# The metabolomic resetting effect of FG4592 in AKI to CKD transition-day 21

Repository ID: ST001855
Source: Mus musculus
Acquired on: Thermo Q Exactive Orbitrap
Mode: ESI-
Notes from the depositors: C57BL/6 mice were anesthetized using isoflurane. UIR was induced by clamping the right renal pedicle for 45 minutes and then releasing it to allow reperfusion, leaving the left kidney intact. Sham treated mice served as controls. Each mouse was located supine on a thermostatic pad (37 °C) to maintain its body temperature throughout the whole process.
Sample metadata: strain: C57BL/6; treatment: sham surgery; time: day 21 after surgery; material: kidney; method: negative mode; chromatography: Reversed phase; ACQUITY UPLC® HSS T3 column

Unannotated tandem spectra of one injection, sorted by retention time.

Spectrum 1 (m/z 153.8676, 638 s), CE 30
66.0334:9
82.0284:14
85.0805:10
96.0076:12
98.0232:12
109.0283:130
109.0395:21
109.0642:10
110.0341:14
110.0602:16
111.0185:9
112.0391:12
120.8955:75
123.0438:39
124.0391:55
125.0340:12
126.0184:102
134.9447:10
136.0387:12
153.8678:999

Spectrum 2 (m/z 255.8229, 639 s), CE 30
219.8455:999

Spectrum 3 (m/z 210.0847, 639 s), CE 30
96.9588:999
98.9544:50
210.0885:499

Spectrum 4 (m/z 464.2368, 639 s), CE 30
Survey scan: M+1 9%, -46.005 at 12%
209.0851:999

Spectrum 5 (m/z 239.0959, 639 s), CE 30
96.9588:214
99.9296:21
116.9270:121
141.8795:20
142.9237:37
160.8414:78
194.9048:152
195.1390:35
200.9677:21
220.9035:20
223.0279:42
239.0964:999

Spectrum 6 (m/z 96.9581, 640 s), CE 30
68.0128:273
78.9576:359
79.9558:16
87.0606:15
96.9587:999

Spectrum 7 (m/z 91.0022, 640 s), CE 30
85.7653:999

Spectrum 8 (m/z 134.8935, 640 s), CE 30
92.0241:95
99.9247:14
107.0349:7
134.8936:999

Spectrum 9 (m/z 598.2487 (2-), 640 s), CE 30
83.0484:191
85.0282:362
95.0121:74
97.0641:79
99.0072:163
101.0226:208
113.0232:999
209.0849:632
479.2137:101
488.2206:98
589.2404:222
589.7464:189
713.3235:193
797.3796:264
815.3934:201
876.3774:85
877.3523:104
879.3768:78
959.4266:378
960.4404:188
977.4423:346
978.4453:183

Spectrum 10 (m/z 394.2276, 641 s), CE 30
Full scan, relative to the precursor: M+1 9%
51.0648:5
61.9868:8
73.9903:7
209.0844:14
281.1076:61
311.2541:7
394.2281:999

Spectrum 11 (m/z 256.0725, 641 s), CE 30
209.0674:45
219.8457:999
220.8454:67

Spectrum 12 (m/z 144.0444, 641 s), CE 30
74.0230:50
83.0487:53
99.9245:999
100.0753:60
100.9245:157
101.0592:56
101.9228:157
115.9196:222
144.0445:685

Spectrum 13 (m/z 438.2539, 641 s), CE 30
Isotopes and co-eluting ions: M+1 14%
61.9866:115
131.8601:21
142.8320:24
208.9460:23
209.0834:30
218.2100:23
360.9239:22
361.8953:22
438.2546:999

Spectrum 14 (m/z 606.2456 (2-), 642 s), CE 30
85.0278:288
99.3771:125
101.0228:235
113.0230:999
141.5134:131
199.8004:131
209.0850:261
438.1738:146
439.1662:134
467.5492:158
548.2050:791
548.7043:183
574.4031:152
715.3035:529
795.3566:154
849.3247:198
877.3574:155
979.3531:176
993.4442:214

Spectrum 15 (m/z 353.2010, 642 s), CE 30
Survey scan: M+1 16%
56.9966:9
61.9867:24
86.8878:10
94.9791:56
107.0360:11
116.9272:18
125.8378:10
130.1102:10
143.9303:9
167.1065:19
353.2012:999

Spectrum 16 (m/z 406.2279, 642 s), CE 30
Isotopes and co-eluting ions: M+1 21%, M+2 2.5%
61.9868:11
116.9275:7
124.0063:43
310.2078:7
406.2280:999

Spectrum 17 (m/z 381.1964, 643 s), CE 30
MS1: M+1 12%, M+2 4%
61.9866:22
94.9791:45
124.0058:46
190.1535:14
267.0482:11
381.1961:999

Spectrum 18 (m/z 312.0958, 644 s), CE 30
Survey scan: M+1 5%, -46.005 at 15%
134.0461:999
281.9137:41

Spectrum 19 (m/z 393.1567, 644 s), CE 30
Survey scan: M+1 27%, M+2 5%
199.0760:999
200.0796:74
273.1141:310

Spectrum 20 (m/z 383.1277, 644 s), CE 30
61.9865:104
94.9795:999
183.0191:84
194.8434:85

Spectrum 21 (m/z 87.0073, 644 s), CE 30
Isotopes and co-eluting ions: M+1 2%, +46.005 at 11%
55.9859:17
59.0121:133
87.0074:999

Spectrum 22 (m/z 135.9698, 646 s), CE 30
80.9635:84
92.0240:634
92.0493:114
93.0331:681
93.0444:199
99.9244:93
108.0444:30
109.0032:220
135.9698:999

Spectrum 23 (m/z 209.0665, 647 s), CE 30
76.9686:198
94.9790:150
96.9587:999
191.0557:238
209.0667:568

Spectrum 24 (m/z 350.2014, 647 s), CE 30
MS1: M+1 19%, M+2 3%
61.9869:403
116.9271:66
191.0676:49
350.2020:999

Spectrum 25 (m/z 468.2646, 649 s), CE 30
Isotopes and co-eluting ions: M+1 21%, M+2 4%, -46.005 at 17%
52.0307:49
61.9866:11
154.0168:31
349.7682:5
383.2117:60
405.4637:5
468.2650:999

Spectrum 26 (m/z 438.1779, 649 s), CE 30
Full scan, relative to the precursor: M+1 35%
61.9870:999

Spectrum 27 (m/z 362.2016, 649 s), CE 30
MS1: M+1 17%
61.9867:18
102.0909:11
158.9774:71
193.0986:10
228.1756:10
362.2021:999

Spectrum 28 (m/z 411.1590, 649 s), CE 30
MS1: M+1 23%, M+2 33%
61.9866:999
94.9793:732
199.9852:167
353.2028:825
406.1911:168

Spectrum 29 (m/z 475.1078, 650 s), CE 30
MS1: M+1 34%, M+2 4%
115.9195:999
116.9195:64
116.9274:70
155.9511:266

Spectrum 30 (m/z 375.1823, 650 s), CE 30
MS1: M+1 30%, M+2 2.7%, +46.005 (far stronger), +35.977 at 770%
227.1079:999
228.1113:79
301.1455:91

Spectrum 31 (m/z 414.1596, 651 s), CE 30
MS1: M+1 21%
59.0914:164
61.9866:999
222.8789:192
397.9560:230

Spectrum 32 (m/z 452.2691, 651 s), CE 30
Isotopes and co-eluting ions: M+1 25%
61.9865:25
75.0066:7
196.0373:9
255.2336:147
256.2373:11
383.2137:10
384.2155:7
452.2702:999

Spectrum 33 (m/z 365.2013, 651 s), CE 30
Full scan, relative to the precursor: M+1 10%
61.9865:7
79.9555:10
94.9794:90
285.0792:17
340.2119:5
365.2014:999

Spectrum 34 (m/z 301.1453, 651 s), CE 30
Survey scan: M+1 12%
227.1078:999
228.1112:75

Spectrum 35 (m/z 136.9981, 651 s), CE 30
65.9969:56
93.0332:999
93.0444:347
94.0284:92
94.0363:41
99.9246:78
108.0202:44
109.0030:437

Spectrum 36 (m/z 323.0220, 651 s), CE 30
62.9876:179
131.9147:208
154.9462:999
169.1174:212
318.1949:242

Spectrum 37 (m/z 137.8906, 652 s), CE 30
65.9968:51
93.0333:649
93.0444:233
94.0285:164
94.0359:86
94.0476:26
95.0237:65
99.9244:92
108.0202:54
109.0031:315
137.8907:999

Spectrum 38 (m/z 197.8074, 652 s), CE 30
72.0073:92
130.9913:34
137.0148:32
151.0602:86
160.8414:287
162.8383:766
181.0057:268
197.8076:999

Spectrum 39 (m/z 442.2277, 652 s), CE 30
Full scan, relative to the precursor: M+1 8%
61.9867:15
79.9555:18
96.9587:15
170.8422:11
227.1068:16
274.1126:35
383.2099:11
386.4299:9
442.2276:999

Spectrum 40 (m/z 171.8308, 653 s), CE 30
74.0229:131
99.9244:203
115.9196:502
127.0751:136
130.0863:373
134.8644:999
136.8617:850
144.0444:106
154.9463:377
171.8308:521

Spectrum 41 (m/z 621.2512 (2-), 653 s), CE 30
101.0228:211
113.0232:999
143.0342:69
431.1669:239
470.2068:70
488.2170:270
488.7192:195
540.2062:741
540.7078:368
589.2454:346
589.7379:76
598.2509:246
699.3033:274
755.2894:82
779.3679:70
861.3606:372
862.3682:74
941.4142:180
959.4374:268
977.4438:264
1197.4965:188
1198.4996:72

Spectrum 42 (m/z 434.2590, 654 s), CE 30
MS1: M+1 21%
52.9117:11
61.9866:25
116.9272:14
314.7210:12
434.2606:999

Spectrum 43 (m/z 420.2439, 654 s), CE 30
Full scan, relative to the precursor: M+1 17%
50.5504:11
53.7557:12
88.8541:16
92.6743:19
111.7059:15
114.3173:13
125.2110:14
129.8343:12
138.7270:15
193.5974:16
420.2437:999

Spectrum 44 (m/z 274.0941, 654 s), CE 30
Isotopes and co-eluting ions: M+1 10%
89.0230:999
116.9273:407
117.9274:255
177.9023:132
274.0941:697

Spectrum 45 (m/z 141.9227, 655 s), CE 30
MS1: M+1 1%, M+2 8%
99.9244:999
100.9246:74
109.9327:81
141.9228:112

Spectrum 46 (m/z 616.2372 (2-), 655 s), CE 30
92.6739:193
325.3468:42
439.2123:41
488.9871:42
515.4674:43
1197.5033:999
1198.5145:539
1199.5219:102

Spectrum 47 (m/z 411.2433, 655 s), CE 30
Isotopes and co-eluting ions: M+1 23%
61.9866:11
79.9556:7
94.9795:44
411.2436:999

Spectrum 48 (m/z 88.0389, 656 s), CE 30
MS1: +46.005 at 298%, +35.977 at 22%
59.0124:103
71.0124:79
85.9645:10
88.0390:999

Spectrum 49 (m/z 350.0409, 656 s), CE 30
61.9869:999
116.9267:125
191.0679:116

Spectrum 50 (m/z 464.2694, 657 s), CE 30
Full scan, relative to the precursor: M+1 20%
61.9869:87
82.9038:7
116.9270:8
124.0064:53
383.2113:29
384.2197:10
464.2701:999

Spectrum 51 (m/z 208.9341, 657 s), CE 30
66.0332:42
76.9685:724
94.9791:538
96.9587:949
163.0601:58
179.0194:144
181.0712:57
191.0561:999

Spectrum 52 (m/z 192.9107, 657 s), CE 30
74.0232:38
114.9330:15
129.0179:62
134.0361:107
134.0454:15
142.9668:16
147.0293:38
149.0595:68
157.9604:16
174.9006:113
177.0148:29
178.0266:209
192.9109:999

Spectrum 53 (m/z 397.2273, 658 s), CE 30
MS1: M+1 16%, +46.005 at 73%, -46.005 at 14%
64.9318:8
86.9757:8
94.9793:42
139.9926:8
257.1116:9
262.1697:9
301.7487:10
397.2280:999

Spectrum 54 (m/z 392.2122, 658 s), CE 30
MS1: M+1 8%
79.9555:8
124.0058:33
325.9074:7
392.2126:999

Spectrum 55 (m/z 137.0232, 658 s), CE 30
92.0490:43
93.0332:999
93.0443:318
94.0283:70
109.0031:170
137.0232:418

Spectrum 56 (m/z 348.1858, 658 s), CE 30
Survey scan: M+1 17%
50.0290:7
79.9558:13
80.9779:11
124.0059:57
177.8650:11
348.1860:999

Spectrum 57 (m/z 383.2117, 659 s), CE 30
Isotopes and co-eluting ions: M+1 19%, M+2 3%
79.9555:5
80.9638:8
94.9794:72
365.2009:14
383.2121:999

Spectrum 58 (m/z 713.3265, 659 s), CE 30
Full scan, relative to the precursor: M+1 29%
52.9282:16
55.0052:16
80.8937:17
180.0717:23
713.3240:999

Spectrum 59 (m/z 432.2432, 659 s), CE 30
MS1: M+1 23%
56.0491:11
56.9411:10
62.0544:13
79.9559:21
124.0066:18
175.9220:13
190.8837:13
286.8926:13
353.2023:107
432.2452:999

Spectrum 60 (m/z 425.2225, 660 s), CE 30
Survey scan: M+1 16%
94.9795:66
365.2015:408
425.2206:999

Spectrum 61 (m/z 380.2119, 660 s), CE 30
61.9867:17
79.9552:16
124.0062:156
166.0170:29
221.1102:15
359.4071:14
380.2125:999

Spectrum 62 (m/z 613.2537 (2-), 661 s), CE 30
131.2854:44
1181.5101:999
1182.5135:737
1183.5106:341
1184.5085:45

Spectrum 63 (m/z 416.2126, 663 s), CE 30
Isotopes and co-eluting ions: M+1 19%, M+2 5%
61.9869:121
79.9558:149
111.9453:20
121.9904:16
124.0062:191
128.0038:16
149.9858:163
205.0412:144
237.0314:30
261.0904:13
360.3203:15
389.4038:15
392.6930:16
416.2125:999
